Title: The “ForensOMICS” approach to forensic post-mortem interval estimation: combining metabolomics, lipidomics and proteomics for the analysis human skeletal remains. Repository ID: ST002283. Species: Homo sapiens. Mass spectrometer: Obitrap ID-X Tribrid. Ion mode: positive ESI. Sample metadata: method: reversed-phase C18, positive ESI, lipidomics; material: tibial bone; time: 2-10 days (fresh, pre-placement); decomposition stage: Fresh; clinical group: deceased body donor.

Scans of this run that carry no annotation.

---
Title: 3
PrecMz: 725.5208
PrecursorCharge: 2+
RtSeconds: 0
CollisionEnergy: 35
x: [133.0857, 177.1119, 221.1382, 173.4555, 173.4651, 385.3678, 725.5193, 341.3417, 717.5074, 131.0700, 1168.8461, 199.1250, 397.2440, 283.1750, 1080.7998, 124.0804, 353.2174, 828.5177]
intensity: [100, 49, 33, 29, 21, 16, 14, 14, 12, 11, 10, 10, 10, 8, 8, 8, 7, 7]

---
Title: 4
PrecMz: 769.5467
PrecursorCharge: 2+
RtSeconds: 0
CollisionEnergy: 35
x: [133.0857, 177.1120, 173.4620, 221.1384, 769.5464, 199.1252, 341.3420, 761.5345, 353.2175, 385.3684, 309.1905, 397.2431, 243.1516, 1212.8770, 1125.8260, 1124.8263, 175.0965, 251.6639]
intensity: [100, 61, 42, 34, 26, 17, 14, 13, 13, 12, 11, 10, 10, 9, 8, 8, 8, 7]

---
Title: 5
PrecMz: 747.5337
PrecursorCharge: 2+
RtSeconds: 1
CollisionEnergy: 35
x: [173.4596, 133.0858, 177.1120, 749.0351, 749.5359, 134.0892, 178.1155, 221.1386, 341.3425, 740.0200, 1170.8683, 175.0964, 283.1761, 693.4236, 345.5815, 512.2875, 381.6403, 385.3710]
intensity: [100, 94, 41, 27, 26, 17, 14, 13, 13, 13, 11, 11, 11, 10, 10, 10, 9, 9]

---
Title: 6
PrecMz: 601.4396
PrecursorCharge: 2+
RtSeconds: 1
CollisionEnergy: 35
x: [133.0857, 173.4577, 177.1120, 221.1380, 134.0892, 117.0909, 833.6397, 357.3368, 199.1248, 309.1904, 397.2434, 178.1155, 488.6241, 693.8749, 733.6553, 238.8942, 222.1416, 266.0811]
intensity: [100, 63, 46, 16, 15, 12, 10, 10, 10, 9, 9, 8, 8, 7, 7, 7, 7, 7]

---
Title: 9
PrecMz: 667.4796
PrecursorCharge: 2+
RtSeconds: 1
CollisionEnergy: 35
x: [133.0857, 173.4593, 177.1119, 221.1382, 199.1252, 357.3369, 313.3099, 397.2431, 964.7040, 283.1755, 265.1638, 243.1516, 784.4852, 229.6514, 1140.8049, 828.5123, 667.4809, 1008.7376]
intensity: [100, 53, 52, 32, 16, 13, 12, 11, 11, 10, 10, 10, 10, 10, 9, 8, 8, 8]

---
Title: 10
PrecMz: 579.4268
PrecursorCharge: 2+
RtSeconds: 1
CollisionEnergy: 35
x: [133.0856, 177.1119, 173.4600, 221.1380, 696.4381, 199.1255, 313.3099, 920.6827, 571.4152, 243.1516, 117.0910, 723.4381, 740.4625, 357.3366, 635.3846, 679.4085, 828.5191, 964.7151]
intensity: [100, 65, 63, 34, 15, 12, 12, 11, 11, 10, 10, 10, 9, 9, 8, 8, 8, 8]

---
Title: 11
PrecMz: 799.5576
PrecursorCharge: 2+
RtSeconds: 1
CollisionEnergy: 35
x: [133.0857, 177.1120, 173.4642, 173.4546, 221.1381, 791.5418, 799.5543, 313.3099, 357.3375, 1004.6122, 207.6383, 265.1642, 353.2169, 1097.8055, 309.1926, 243.1515, 1096.7816, 1136.6960]
intensity: [100, 56, 38, 32, 29, 17, 15, 14, 11, 11, 10, 9, 9, 8, 8, 8, 8, 8]

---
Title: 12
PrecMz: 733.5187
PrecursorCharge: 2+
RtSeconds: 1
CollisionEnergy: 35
x: [133.0858, 173.4612, 177.1121, 221.1383, 309.1902, 313.3099, 1185.8453, 131.0700, 726.0009, 178.1155, 134.0891, 199.1248, 161.1170, 1141.8186, 353.2175, 917.5677, 354.2217, 358.3412]
intensity: [100, 63, 44, 31, 12, 11, 11, 11, 10, 10, 10, 9, 9, 9, 9, 8, 8, 7]

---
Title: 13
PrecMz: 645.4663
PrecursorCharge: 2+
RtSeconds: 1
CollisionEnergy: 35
x: [133.0858, 177.1120, 173.4587, 147.3552, 221.1382, 147.3651, 117.0909, 199.1248, 306.8522, 134.0890, 147.3749, 1009.4294, 836.8590, 314.3134, 147.3358, 178.1156, 741.4705, 647.1743]
intensity: [100, 63, 60, 27, 21, 17, 16, 15, 15, 14, 10, 10, 10, 10, 10, 10, 9, 9]

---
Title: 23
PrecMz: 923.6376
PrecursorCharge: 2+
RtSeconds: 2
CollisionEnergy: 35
x: [173.4550, 173.4648, 177.1119, 1706.7159, 1503.8602, 1424.3721, 955.8678, 672.6265, 1146.5017, 375.1047, 164.3862, 194.9830]
intensity: [100, 93, 32, 19, 18, 17, 17, 17, 17, 16, 12, 12]

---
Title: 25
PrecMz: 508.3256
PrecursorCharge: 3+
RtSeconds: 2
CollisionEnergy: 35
x: [133.0857, 173.4562, 177.1120, 147.3578, 221.1382, 491.4304, 173.4655, 147.3675, 147.3779, 207.6380, 147.3468, 147.3384, 418.2314, 252.9883, 672.2780, 147.4055, 413.2899, 493.3603]
intensity: [100, 61, 56, 45, 36, 33, 27, 21, 18, 18, 17, 16, 14, 14, 14, 14, 14, 13]

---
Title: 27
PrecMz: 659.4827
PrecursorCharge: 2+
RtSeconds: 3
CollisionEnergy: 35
x: [173.4613, 133.0857, 177.1121, 221.1384, 117.0908, 846.0041, 331.4222, 295.8055, 556.7593, 1167.6031, 816.3147, 166.8512, 612.6507, 191.1541, 224.3610, 158.0813, 147.3754, 121.3447]
intensity: [100, 69, 32, 18, 13, 10, 10, 9, 9, 9, 9, 9, 8, 8, 7, 7, 7, 5]

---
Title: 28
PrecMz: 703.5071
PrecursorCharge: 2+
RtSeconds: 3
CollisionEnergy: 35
x: [173.4619, 133.0857, 177.1124, 341.3409, 221.1387, 515.5768, 1068.8757, 864.6233, 328.3064, 466.5443, 811.1855, 236.1421, 907.4537, 492.1846, 216.1577, 243.1501, 283.7923, 131.0698]
intensity: [100, 67, 28, 12, 11, 11, 10, 10, 10, 9, 9, 9, 9, 9, 8, 8, 8, 8]

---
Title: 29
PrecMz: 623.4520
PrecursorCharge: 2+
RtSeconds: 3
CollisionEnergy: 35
x: [173.4595, 133.0857, 177.1122, 313.3106, 811.4809, 221.1390, 605.3886, 409.6969, 468.9547, 614.9252, 402.8359, 117.0908, 238.9646, 301.9086, 210.6543, 167.6259, 419.2262, 162.1533]
intensity: [100, 49, 31, 14, 13, 12, 11, 10, 10, 10, 10, 9, 9, 9, 9, 9, 9, 9]

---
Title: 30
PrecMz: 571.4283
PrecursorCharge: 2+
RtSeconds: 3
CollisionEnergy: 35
x: [173.4635, 133.0857, 173.4538, 177.1120, 554.4354, 221.1384, 199.1256, 875.5491, 236.6561, 696.4261, 326.6210, 462.9769, 782.7813, 948.7242, 472.8813, 168.8117, 282.1453, 173.0767]
intensity: [100, 64, 40, 34, 22, 21, 17, 12, 12, 11, 11, 11, 11, 11, 10, 10, 10, 10]

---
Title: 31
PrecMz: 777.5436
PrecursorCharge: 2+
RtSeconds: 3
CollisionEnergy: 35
x: [133.0857, 173.4557, 173.4652, 177.1121, 283.5039, 221.1382, 332.6186, 724.9877, 1025.9396, 521.6378, 475.7061, 237.6033, 216.2533, 199.1255, 405.0628, 313.2264, 204.7146, 173.0045]
intensity: [100, 86, 50, 40, 17, 17, 17, 16, 16, 16, 15, 14, 14, 14, 13, 13, 13, 12]

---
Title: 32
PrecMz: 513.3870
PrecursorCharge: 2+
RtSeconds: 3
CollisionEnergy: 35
x: [133.0858, 173.4640, 177.1120, 173.4545, 221.1380, 147.3548, 327.2012, 328.2045, 147.3653, 998.5134, 404.1152, 646.7446, 433.8698, 591.3568, 485.8464, 427.9400, 283.1731, 155.0992]
intensity: [100, 40, 39, 31, 29, 28, 26, 22, 21, 13, 12, 12, 12, 11, 11, 11, 11, 11]

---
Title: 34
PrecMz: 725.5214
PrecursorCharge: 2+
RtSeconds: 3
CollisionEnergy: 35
x: [133.0857, 173.4606, 177.1120, 221.1382, 341.3411, 725.5197, 199.1252, 717.5080, 385.3685, 1124.8271, 131.0700, 960.5989, 717.0069, 1004.6193, 872.5403, 1080.7922, 1169.8549, 784.4909]
intensity: [100, 69, 48, 19, 14, 13, 13, 11, 11, 9, 8, 8, 7, 7, 7, 7, 6, 6]

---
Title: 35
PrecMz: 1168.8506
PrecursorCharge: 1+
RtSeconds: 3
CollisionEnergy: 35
x: [133.0857, 1029.8800, 1108.0792, 405.2439, 424.4113, 480.8825, 418.7974, 217.2724, 351.6592, 118.9425, 118.8508]
intensity: [100, 76, 69, 66, 64, 59, 58, 54, 54, 36, 36]

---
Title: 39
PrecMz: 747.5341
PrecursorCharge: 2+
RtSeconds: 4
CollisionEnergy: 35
x: [133.0858, 173.4574, 177.1120, 221.1384, 173.4667, 309.1907, 341.3412, 175.0965, 749.2421, 1213.8856, 1136.7000, 199.1249, 131.0703, 207.6385, 1168.8694, 1124.8313, 1369.0939, 960.5978]
intensity: [100, 67, 47, 17, 11, 10, 9, 9, 9, 9, 9, 8, 8, 7, 7, 7, 7, 7]

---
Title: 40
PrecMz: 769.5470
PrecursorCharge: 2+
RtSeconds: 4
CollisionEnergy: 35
x: [133.0857, 173.4561, 177.1120, 173.4657, 221.1381, 341.3415, 761.5369, 769.5469, 385.3687, 199.1253, 265.1639, 353.2184, 916.5710, 273.6779, 1256.9041, 175.0963, 1212.8687, 872.5361]
intensity: [100, 46, 40, 20, 18, 14, 12, 12, 10, 9, 9, 8, 8, 7, 7, 7, 6, 6]

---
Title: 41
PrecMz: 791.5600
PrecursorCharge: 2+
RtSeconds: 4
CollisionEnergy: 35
x: [133.0858, 173.4586, 177.1121, 221.1388, 341.3423, 916.5713, 353.2172, 309.1900, 283.1756, 1300.9292, 1081.8022, 199.1254, 1345.9562, 944.0796, 852.0469, 175.0965, 265.1643, 1095.8508]
intensity: [100, 58, 43, 24, 11, 8, 8, 8, 7, 7, 7, 7, 7, 6, 6, 6, 6, 6]

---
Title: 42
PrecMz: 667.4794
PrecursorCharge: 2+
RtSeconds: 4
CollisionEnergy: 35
x: [133.0858, 177.1120, 173.4558, 221.1380, 173.4654, 199.1251, 313.3104, 659.4666, 1008.7410, 265.1647, 1053.7677, 309.1900, 872.5442, 658.9601, 353.2182, 559.1432, 1052.7573, 373.8266]
intensity: [100, 49, 41, 26, 22, 14, 14, 12, 12, 10, 10, 9, 8, 8, 7, 7, 7, 7]

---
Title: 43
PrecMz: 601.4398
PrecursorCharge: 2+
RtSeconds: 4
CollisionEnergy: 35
x: [133.0858, 177.1120, 173.4587, 221.1382, 147.3577, 221.6402, 134.0892, 117.0907, 313.3100, 724.4427, 314.3142, 696.4410, 283.1751, 147.3468, 131.0703, 199.1250, 877.6646, 175.0969]
intensity: [100, 50, 44, 23, 20, 17, 16, 15, 14, 11, 10, 10, 9, 9, 8, 8, 8, 8]

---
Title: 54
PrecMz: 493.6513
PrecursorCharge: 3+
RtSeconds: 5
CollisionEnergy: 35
x: [173.4576, 133.0858, 177.1120, 199.1252, 221.1389, 259.7180, 1122.8042, 155.0988, 228.0254, 1040.7584, 337.1997, 542.4099, 264.4428, 311.0374, 136.7918, 250.3101, 188.9249]
intensity: [100, 86, 40, 22, 16, 13, 12, 11, 11, 11, 10, 10, 10, 10, 9, 9, 9]

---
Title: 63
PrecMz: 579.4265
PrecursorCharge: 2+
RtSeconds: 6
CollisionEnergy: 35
x: [173.4569, 133.0858, 177.1120, 173.4663, 175.0970, 199.1257, 309.9703, 306.6714, 352.3820, 187.6953, 272.9576, 143.1190, 286.6446, 352.8942, 128.7825, 150.0931, 121.8215, 121.7137]
intensity: [100, 68, 37, 28, 10, 10, 9, 9, 9, 8, 8, 8, 7, 7, 7, 6, 6, 6]

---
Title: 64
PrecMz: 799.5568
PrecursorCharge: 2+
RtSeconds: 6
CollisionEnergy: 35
x: [173.4640, 133.0857, 173.4541, 177.1118, 221.1384, 245.2877, 1251.0740, 256.5102, 1089.7186, 254.9036, 165.8949, 353.2177, 210.5546, 973.3700, 536.4725, 230.6063, 312.3672, 503.1629]
intensity: [100, 74, 63, 37, 27, 17, 15, 15, 14, 14, 13, 13, 13, 13, 13, 13, 13, 12]

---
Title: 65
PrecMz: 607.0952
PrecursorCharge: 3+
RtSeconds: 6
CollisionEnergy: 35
x: [173.4594, 177.1122, 1169.8573, 286.7650, 1094.0190, 521.6700, 225.9445, 385.1406, 208.3216, 199.9317, 148.0232, 196.2786]
intensity: [100, 29, 20, 12, 11, 10, 10, 10, 9, 9, 8, 8]

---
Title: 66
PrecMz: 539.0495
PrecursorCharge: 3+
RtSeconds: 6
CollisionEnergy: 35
x: [173.4574, 177.1122, 221.1389, 327.2029, 1157.7192, 1283.3689, 1066.3394, 467.4229, 586.3235, 327.7561, 638.3485, 351.1011, 257.5722, 158.0650, 447.7491, 186.1003, 153.4106, 176.0791]
intensity: [100, 26, 20, 17, 13, 12, 12, 12, 12, 11, 11, 11, 10, 10, 9, 9, 9, 8]

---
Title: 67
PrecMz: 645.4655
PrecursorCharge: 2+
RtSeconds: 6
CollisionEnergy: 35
x: [173.4575, 133.0858, 177.1120, 306.8515, 178.1151, 221.1382, 510.8156, 313.3086, 134.0891, 626.5151, 620.1701, 833.8157, 374.8401, 131.0702, 369.5210, 1146.7264, 629.4465, 338.2622]
intensity: [100, 86, 49, 33, 28, 17, 14, 12, 12, 11, 11, 11, 11, 11, 10, 10, 10, 10]

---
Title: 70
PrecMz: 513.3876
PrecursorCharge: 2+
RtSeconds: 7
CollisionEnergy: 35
x: [173.4593, 133.0858, 177.1120, 221.1387, 134.0893, 384.7393, 283.1743, 548.3351, 869.9612, 329.2074, 592.3618, 504.3136, 745.5789, 426.7985, 616.9572, 195.4737, 342.4620, 505.3759]
intensity: [100, 94, 37, 17, 13, 11, 11, 11, 10, 10, 10, 9, 9, 9, 9, 9, 9, 9]

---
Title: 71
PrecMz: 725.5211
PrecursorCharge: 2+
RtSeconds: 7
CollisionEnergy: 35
x: [133.0856, 173.4547, 173.4646, 177.1121, 717.5131, 1213.8866, 477.0449, 341.3405, 342.3428, 470.2839, 1175.4222, 802.5097, 152.0127, 134.7765, 189.1678, 134.0891, 492.9011, 257.9274]
intensity: [100, 90, 86, 51, 20, 20, 18, 16, 16, 16, 16, 15, 15, 14, 14, 14, 14, 13]

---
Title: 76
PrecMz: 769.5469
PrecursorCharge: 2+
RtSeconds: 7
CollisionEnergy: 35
x: [133.0857, 173.4621, 177.1120, 221.1383, 341.3419, 309.1903, 173.4528, 199.1250, 283.1749, 960.5901, 1388.9768, 161.1169, 769.5460, 131.0703, 243.1514, 355.7936, 1119.1056, 229.6521]
intensity: [100, 57, 53, 27, 19, 12, 12, 10, 10, 9, 9, 8, 8, 8, 8, 8, 7, 7]

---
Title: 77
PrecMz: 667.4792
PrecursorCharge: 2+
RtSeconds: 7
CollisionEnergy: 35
x: [173.4603, 133.0857, 177.1119, 221.1381, 357.3368, 313.3094, 872.5374, 945.8458, 1129.9449, 663.6812, 716.0580, 199.1241, 916.5734, 175.0963, 576.9648, 908.8320, 726.8052, 615.5400]
intensity: [100, 93, 43, 27, 19, 19, 12, 11, 10, 10, 10, 10, 10, 10, 10, 10, 9, 9]

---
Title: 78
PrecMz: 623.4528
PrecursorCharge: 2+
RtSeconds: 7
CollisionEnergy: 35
x: [133.0857, 173.4555, 177.1119, 173.4650, 221.1381, 134.0892, 313.3098, 199.1251, 117.0909, 314.3136, 178.1155, 785.4886, 965.7181, 221.6406, 724.4467, 1010.7463, 357.3379, 175.0965]
intensity: [100, 48, 48, 29, 24, 18, 15, 14, 13, 10, 10, 10, 9, 9, 9, 8, 8, 8]

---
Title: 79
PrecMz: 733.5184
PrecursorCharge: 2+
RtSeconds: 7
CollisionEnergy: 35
x: [133.0857, 173.4570, 177.1121, 221.1382, 725.5067, 313.3110, 173.4661, 177.6136, 134.0889, 1432.7025, 409.7010, 1141.8198, 726.0122, 357.3379, 549.7885, 358.3415, 283.1740, 647.9482]
intensity: [100, 64, 29, 25, 18, 15, 12, 11, 11, 10, 10, 10, 9, 9, 8, 8, 8, 7]

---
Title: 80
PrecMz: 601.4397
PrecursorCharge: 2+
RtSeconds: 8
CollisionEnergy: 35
x: [133.0858, 177.1120, 173.4569, 221.1382, 147.3596, 117.0909, 221.6398, 147.3502, 965.7133, 173.4660, 134.0891, 877.6614, 472.7899, 1009.7483, 313.3103, 873.5467, 724.4377, 199.1251]
intensity: [100, 56, 37, 28, 21, 14, 11, 11, 11, 10, 10, 10, 10, 9, 9, 9, 9, 9]

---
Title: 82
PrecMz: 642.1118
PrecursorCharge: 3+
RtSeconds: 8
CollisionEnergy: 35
x: [173.4635, 177.1120, 173.4541, 221.1380, 199.1248, 624.5142, 283.1749, 367.2585, 593.9737, 236.2155, 808.2281, 261.1071, 159.7775]
intensity: [100, 50, 44, 42, 25, 22, 19, 19, 17, 16, 16, 16, 14]

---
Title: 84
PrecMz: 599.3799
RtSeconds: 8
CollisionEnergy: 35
x: [89.0596, 133.0858, 177.1120, 87.0440]
intensity: [100, 91, 27, 22]

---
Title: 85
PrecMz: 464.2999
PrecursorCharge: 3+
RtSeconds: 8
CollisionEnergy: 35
x: [173.4560, 133.0857, 173.4654, 447.4044, 177.1125, 419.3746, 221.1382, 1347.4398, 314.5356, 283.1724, 153.6316, 155.8635, 148.1119, 121.3898, 128.3686]
intensity: [100, 59, 54, 54, 32, 26, 19, 16, 16, 14, 12, 11, 11, 9, 9]

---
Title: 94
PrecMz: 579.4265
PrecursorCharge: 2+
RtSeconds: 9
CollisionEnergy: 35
x: [133.0858, 177.1120, 221.1383, 199.1250, 173.4554, 313.3107, 117.0908, 173.4651, 283.1745, 309.1902, 921.6872, 450.2757, 828.5123, 265.1642, 353.2183, 679.4129, 965.7134, 131.0701]
intensity: [100, 47, 32, 19, 18, 15, 15, 13, 11, 11, 9, 9, 8, 8, 8, 8, 8, 8]

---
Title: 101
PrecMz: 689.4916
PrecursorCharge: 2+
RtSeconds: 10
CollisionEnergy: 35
x: [133.0857, 173.4616, 177.1120, 221.1384, 1054.7708, 173.4521, 313.3102, 1098.7897, 178.1152, 357.3362, 983.6161, 1186.2961, 200.1177, 616.0580, 691.6042, 510.9781, 215.1792, 237.3169]
intensity: [100, 86, 54, 19, 16, 15, 15, 14, 11, 11, 11, 11, 10, 10, 10, 9, 9, 9]

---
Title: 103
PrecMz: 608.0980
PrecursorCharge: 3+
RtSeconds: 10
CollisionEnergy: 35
x: [173.4588, 177.1117, 591.3605, 1168.8446, 1169.8505, 309.1929, 221.1380, 376.4736, 1428.9003, 1050.8881, 840.5455, 1102.0106, 1090.8595, 270.4775, 156.1143, 162.3154, 159.5199, 146.0934]
intensity: [100, 35, 34, 31, 31, 13, 13, 11, 11, 11, 10, 10, 10, 9, 8, 8, 8, 7]

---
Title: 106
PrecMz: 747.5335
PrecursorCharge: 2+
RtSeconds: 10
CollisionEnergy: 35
x: [133.0858, 177.1119, 173.4554, 173.4650, 221.1379, 341.3425, 747.5336, 199.1248, 175.0967, 327.2003, 897.6361, 1212.8940, 1363.5564, 612.5492, 1231.1692, 1148.0825, 236.4359, 134.0892]
intensity: [100, 93, 82, 58, 28, 26, 18, 16, 15, 15, 14, 13, 13, 13, 13, 12, 12, 12]

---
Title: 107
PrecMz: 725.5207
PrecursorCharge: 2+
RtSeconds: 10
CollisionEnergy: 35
x: [173.4601, 133.0857, 177.1120, 828.5082, 1257.4738, 221.1379, 943.5663, 131.0703, 725.5144, 988.9280, 1255.5068, 214.0312, 191.9493, 199.1260, 134.0891, 147.2098, 129.0956, 151.4634]
intensity: [100, 85, 34, 10, 10, 10, 10, 8, 8, 8, 8, 7, 7, 7, 6, 6, 6, 5]

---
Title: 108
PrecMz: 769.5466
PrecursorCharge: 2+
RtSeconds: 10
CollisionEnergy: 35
x: [133.0857, 177.1121, 173.4636, 221.1384, 173.4541, 341.3427, 131.0701, 769.5467, 353.2167, 1232.6104, 199.1253, 1396.7600, 1168.8442, 397.2444, 309.1905, 229.6510, 265.1639, 1224.7468]
intensity: [100, 49, 48, 29, 25, 16, 13, 12, 11, 10, 8, 8, 8, 8, 8, 7, 7, 7]

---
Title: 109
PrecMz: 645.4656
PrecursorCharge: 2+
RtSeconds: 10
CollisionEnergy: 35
x: [133.0857, 177.1120, 173.4630, 221.1381, 173.4538, 1052.7705, 1096.7881, 117.0909, 313.3102, 829.5196, 283.1751, 176.2933, 175.0961, 201.2217, 397.2469, 205.2884, 322.2350, 683.6191]
intensity: [100, 83, 81, 33, 26, 20, 18, 17, 14, 14, 13, 13, 13, 13, 13, 12, 12, 12]

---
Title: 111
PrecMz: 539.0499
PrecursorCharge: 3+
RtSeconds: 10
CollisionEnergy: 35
x: [173.4585, 177.1121, 147.3561, 147.3664, 147.3759, 221.1391, 147.3366, 155.0991, 147.3461, 313.3094, 587.8497, 921.8628, 845.0749, 638.9930, 199.1258, 933.9792, 191.4119, 327.2003]
intensity: [100, 93, 45, 26, 23, 22, 20, 20, 19, 17, 17, 16, 16, 15, 15, 15, 15, 14]

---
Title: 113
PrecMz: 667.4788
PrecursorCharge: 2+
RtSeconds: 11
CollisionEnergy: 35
x: [133.0858, 173.4614, 177.1121, 221.1381, 313.3102, 357.3366, 199.1252, 828.5150, 1140.8181, 1052.7555, 547.3354, 1008.7324, 1053.7710, 280.9943, 784.4908, 309.1892, 538.3267, 918.6682]
intensity: [100, 90, 43, 33, 21, 20, 15, 14, 12, 12, 11, 11, 10, 10, 10, 10, 10, 10]

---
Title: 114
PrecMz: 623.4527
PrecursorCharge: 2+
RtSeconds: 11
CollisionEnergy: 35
x: [133.0857, 173.4624, 177.1120, 221.1380, 173.4527, 199.1254, 117.0907, 1066.5125, 1098.4465, 316.3981, 467.2682, 519.7696, 241.4815, 131.0701, 253.0687, 226.2022, 252.6915, 153.8456]
intensity: [100, 93, 42, 21, 19, 19, 18, 12, 11, 11, 10, 10, 10, 10, 9, 9, 9, 8]

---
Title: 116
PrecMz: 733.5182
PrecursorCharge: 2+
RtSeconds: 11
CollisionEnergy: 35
x: [173.4558, 133.0858, 173.4654, 177.1122, 985.6732, 1010.4715, 221.1381, 1116.4867, 1196.5541, 164.1036, 617.7599, 160.0105, 610.9763, 289.5882, 264.5538, 142.0728, 141.7732, 137.0775]
intensity: [100, 63, 52, 17, 14, 12, 12, 12, 12, 11, 11, 11, 11, 11, 11, 10, 8, 8]

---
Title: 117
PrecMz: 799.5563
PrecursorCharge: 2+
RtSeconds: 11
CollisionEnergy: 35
x: [173.4564, 133.0858, 177.1122, 173.4657, 221.1379, 799.5554, 313.3094, 384.0927, 496.1669, 309.1917, 373.7349, 308.6893, 376.2140, 303.5389, 179.2419, 170.8167, 179.4651, 183.5791]
intensity: [100, 61, 46, 35, 22, 15, 14, 12, 12, 11, 11, 11, 10, 10, 10, 9, 9, 9]

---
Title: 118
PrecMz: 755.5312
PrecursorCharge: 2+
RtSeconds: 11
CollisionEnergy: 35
x: [173.4588, 133.0858, 147.3604, 221.1382, 177.1120, 147.3502, 600.3680, 134.0892, 147.3402, 1492.0139, 1198.3149, 616.0186, 253.0105, 324.6584, 870.2469, 1212.2850, 156.5062, 147.3793]
intensity: [100, 74, 43, 32, 27, 26, 20, 18, 18, 16, 16, 15, 15, 14, 14, 14, 13, 13]

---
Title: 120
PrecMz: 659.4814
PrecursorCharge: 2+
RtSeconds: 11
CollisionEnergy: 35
x: [173.4612, 133.0858, 177.1120, 221.1385, 341.3412, 567.8616, 898.2936, 117.0908, 294.0141, 265.8395, 394.9621, 253.7246, 321.3529, 207.5733, 173.7136, 228.6026, 152.7791, 142.5150]
intensity: [100, 53, 20, 16, 14, 9, 9, 9, 8, 8, 8, 8, 8, 7, 7, 7, 7, 6]

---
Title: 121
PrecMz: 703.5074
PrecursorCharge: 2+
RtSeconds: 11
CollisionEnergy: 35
x: [173.4625, 133.0858, 177.1119, 173.4534, 221.1380, 1022.3386, 604.4979, 533.1680, 354.2170, 422.5933, 233.6813, 356.6206, 211.4191, 363.8241, 703.5150, 302.1768, 390.6493, 319.1163]
intensity: [100, 52, 21, 20, 18, 14, 12, 12, 12, 12, 11, 11, 10, 10, 10, 10, 10, 9]

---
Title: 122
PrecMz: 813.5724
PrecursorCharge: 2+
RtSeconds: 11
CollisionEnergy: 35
x: [173.4638, 173.4542, 177.1120, 813.5706, 221.1387, 805.5626, 1362.4863, 1617.2603, 841.4492, 775.0567, 320.3417, 351.5670, 437.8505, 230.8641, 175.0965, 288.5987, 244.5054, 174.0195]
intensity: [100, 54, 46, 21, 21, 20, 16, 13, 13, 12, 12, 11, 11, 10, 10, 10, 10, 9]

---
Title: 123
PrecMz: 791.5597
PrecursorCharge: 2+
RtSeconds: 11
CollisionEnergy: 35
x: [173.4637, 133.0857, 173.4542, 177.1122, 1529.1527, 1273.1006, 763.2046, 474.4478, 1061.7333, 191.4422, 530.5727, 537.6686, 269.2999, 172.7594, 275.9173, 262.7659, 249.5135, 241.9153]
intensity: [100, 78, 56, 48, 20, 17, 16, 16, 16, 15, 15, 15, 15, 15, 14, 14, 14, 13]

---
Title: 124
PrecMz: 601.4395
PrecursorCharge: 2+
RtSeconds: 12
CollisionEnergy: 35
x: [133.0858, 173.4566, 177.1120, 147.3561, 221.1382, 173.4658, 147.3664, 1133.9987, 147.3365, 796.2194, 938.7752, 263.3812, 909.7441, 456.4455, 408.0670, 358.6411, 480.7991, 117.0908]
intensity: [100, 75, 57, 41, 33, 28, 22, 19, 17, 17, 16, 16, 15, 15, 14, 13, 13, 13]

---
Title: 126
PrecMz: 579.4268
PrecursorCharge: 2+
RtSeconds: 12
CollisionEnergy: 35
x: [133.0858, 173.4612, 177.1120, 221.1384, 199.1254, 450.2737, 117.0910, 283.1758, 784.4819, 175.0960, 353.2185, 313.3104, 876.6603, 723.4338, 828.5205, 357.3373, 155.0987, 178.1151]
intensity: [100, 54, 44, 32, 19, 15, 12, 12, 10, 10, 9, 9, 9, 9, 9, 8, 8, 8]

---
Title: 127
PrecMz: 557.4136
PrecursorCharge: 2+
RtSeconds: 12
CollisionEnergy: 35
x: [133.0858, 173.4582, 177.1120, 221.1380, 117.0911, 221.6400, 877.6655, 134.0889, 199.1257, 428.7620, 353.2173, 131.0701, 767.4584, 541.4295, 784.4874, 309.1905, 178.1155, 283.1745]
intensity: [100, 54, 44, 23, 11, 10, 9, 8, 8, 8, 8, 7, 7, 6, 6, 6, 6, 6]

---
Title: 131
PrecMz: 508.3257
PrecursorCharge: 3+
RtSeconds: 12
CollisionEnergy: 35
x: [173.4589, 133.0857, 177.1120, 221.1383, 491.4305, 283.1753, 1221.9087, 285.0791, 239.1487, 449.4705, 463.3985, 501.3973, 1436.3560, 349.3664, 187.2578, 600.7111, 199.1245, 458.0665]
intensity: [100, 74, 55, 43, 40, 19, 13, 12, 12, 11, 11, 11, 11, 11, 11, 10, 10, 10]

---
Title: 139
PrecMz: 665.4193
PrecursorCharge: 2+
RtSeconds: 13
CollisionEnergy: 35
x: [133.0857, 173.4643, 173.4547, 177.1120, 131.0701, 221.1383, 117.0907, 379.0189, 502.2108, 1323.9738, 219.1219, 718.2758, 203.3930, 490.2834, 287.4464, 149.2710, 134.0886, 152.4209]
intensity: [100, 46, 38, 36, 19, 14, 13, 11, 11, 10, 10, 10, 10, 10, 10, 7, 7, 7]

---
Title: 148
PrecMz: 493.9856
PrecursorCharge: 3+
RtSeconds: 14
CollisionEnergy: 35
x: [133.0857, 173.4572, 177.1121, 147.3612, 147.3523, 199.1252, 147.3414, 569.3149, 173.4664, 147.3320, 147.3720, 221.1380, 353.2194, 147.3817, 518.6600, 176.4116, 189.4258, 212.0835]
intensity: [100, 76, 47, 27, 23, 20, 17, 16, 16, 16, 16, 15, 14, 14, 14, 13, 13, 12]

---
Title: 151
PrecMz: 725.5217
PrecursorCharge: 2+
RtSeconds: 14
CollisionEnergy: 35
x: [133.0858, 173.4575, 177.1120, 221.1384, 341.3418, 717.0091, 199.1258, 385.3673, 725.5196, 1124.8278, 1360.1260, 173.4668, 146.0934, 397.2455, 131.0701, 828.5160, 283.1758, 309.1919]
intensity: [100, 58, 46, 24, 17, 11, 11, 10, 10, 9, 8, 8, 8, 8, 8, 8, 8, 7]

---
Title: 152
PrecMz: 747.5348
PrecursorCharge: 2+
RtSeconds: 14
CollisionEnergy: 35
x: [133.0858, 173.4570, 177.1121, 221.1382, 341.3417, 173.4665, 199.1253, 385.3674, 221.6396, 1256.9067, 1004.6282, 353.2170, 175.0959, 131.0704, 1212.8756, 730.5453, 397.2455, 161.1167]
intensity: [100, 77, 51, 30, 22, 18, 17, 14, 13, 11, 10, 10, 10, 9, 9, 9, 9, 9]

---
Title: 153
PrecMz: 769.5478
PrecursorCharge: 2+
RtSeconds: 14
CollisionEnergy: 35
x: [133.0858, 173.4633, 177.1121, 221.1384, 173.4539, 341.3415, 769.5457, 385.3692, 199.1251, 265.1643, 175.0965, 243.1517, 872.5489, 761.5411, 761.0359, 131.0700, 228.6428, 808.1630]
intensity: [100, 57, 53, 29, 23, 13, 12, 11, 11, 11, 10, 10, 9, 9, 9, 9, 8, 8]

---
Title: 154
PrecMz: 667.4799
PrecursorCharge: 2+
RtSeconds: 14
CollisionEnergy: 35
x: [133.0857, 173.4587, 177.1120, 221.1380, 357.3372, 828.5152, 313.3099, 872.5385, 131.0702, 1097.8087, 658.9673, 178.1145, 1053.7690, 659.4654, 397.2448, 1008.7387, 175.0961, 916.5665]
intensity: [100, 68, 67, 23, 14, 13, 13, 11, 11, 11, 11, 10, 10, 10, 10, 9, 9, 8]

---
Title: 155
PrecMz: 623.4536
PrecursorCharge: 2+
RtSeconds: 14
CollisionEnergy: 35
x: [133.0858, 173.4606, 177.1120, 221.1382, 147.3616, 199.1252, 147.3508, 313.3096, 117.0911, 353.2172, 784.4908, 723.4368, 357.3378, 614.9389, 309.1894, 147.3710, 131.0703, 872.5412]
intensity: [100, 37, 35, 27, 15, 13, 12, 12, 10, 10, 10, 8, 8, 8, 8, 7, 7, 7]

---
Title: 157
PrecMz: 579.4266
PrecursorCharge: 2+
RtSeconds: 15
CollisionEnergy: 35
x: [133.0858, 177.1121, 173.4576, 221.1382, 199.1250, 117.0909, 357.3378, 397.2445, 696.4398, 239.1489, 419.3737, 652.4138, 679.4109, 767.4644, 723.4371, 740.4649, 660.0335, 1060.2416]
intensity: [100, 70, 64, 26, 15, 14, 11, 11, 11, 9, 9, 9, 9, 9, 8, 8, 8, 8]

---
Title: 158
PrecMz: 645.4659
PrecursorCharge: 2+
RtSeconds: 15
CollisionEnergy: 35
x: [133.0858, 173.4627, 177.1121, 221.1384, 117.0908, 134.0891, 306.8519, 199.1255, 173.4535, 357.3371, 283.1740, 785.4884, 313.3101, 178.1157, 828.5185, 918.5698, 510.8119, 1009.7372]
intensity: [100, 51, 39, 28, 18, 16, 12, 10, 10, 9, 9, 9, 8, 8, 7, 7, 7, 7]

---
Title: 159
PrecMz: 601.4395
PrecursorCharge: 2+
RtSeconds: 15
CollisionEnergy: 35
x: [133.0857, 173.4623, 177.1121, 147.3550, 221.1382, 147.3658, 353.2171, 117.0908, 199.1251, 134.0891, 741.4664, 147.3756, 243.1517, 222.1419, 221.6400, 147.3353, 856.5085, 1184.0105]
intensity: [100, 58, 34, 31, 30, 20, 15, 14, 13, 12, 11, 11, 10, 10, 10, 10, 10, 9]

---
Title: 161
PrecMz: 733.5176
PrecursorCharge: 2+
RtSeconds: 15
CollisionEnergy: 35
x: [173.4570, 133.0857, 177.1123, 173.4661, 1433.7406, 720.5232, 464.2857, 440.2615, 154.8832, 134.0896, 151.9072, 141.1037, 143.4847]
intensity: [100, 58, 27, 19, 16, 13, 12, 12, 10, 10, 10, 9, 9]

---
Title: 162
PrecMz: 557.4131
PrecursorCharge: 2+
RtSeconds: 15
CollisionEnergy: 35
x: [173.4590, 133.0858, 177.1122, 199.1251, 657.4988, 513.6553, 407.7866, 941.3362, 124.0813, 331.1846, 333.9099, 242.0676, 162.3438, 283.4904, 289.0255, 251.1590, 216.2123, 117.0908]
intensity: [100, 53, 26, 18, 12, 11, 10, 10, 10, 9, 9, 9, 9, 9, 9, 9, 8, 8]

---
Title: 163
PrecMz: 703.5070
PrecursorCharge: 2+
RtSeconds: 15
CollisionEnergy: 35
x: [133.0857, 173.4644, 177.1120, 173.4547, 221.1382, 134.0890, 199.6256, 613.9931, 409.4559, 238.7798, 306.8529, 385.3688, 564.2104, 199.1258, 342.1398, 260.4744, 283.1754, 245.2496]
intensity: [100, 77, 69, 65, 33, 22, 18, 17, 17, 16, 16, 16, 16, 16, 15, 15, 15, 15]
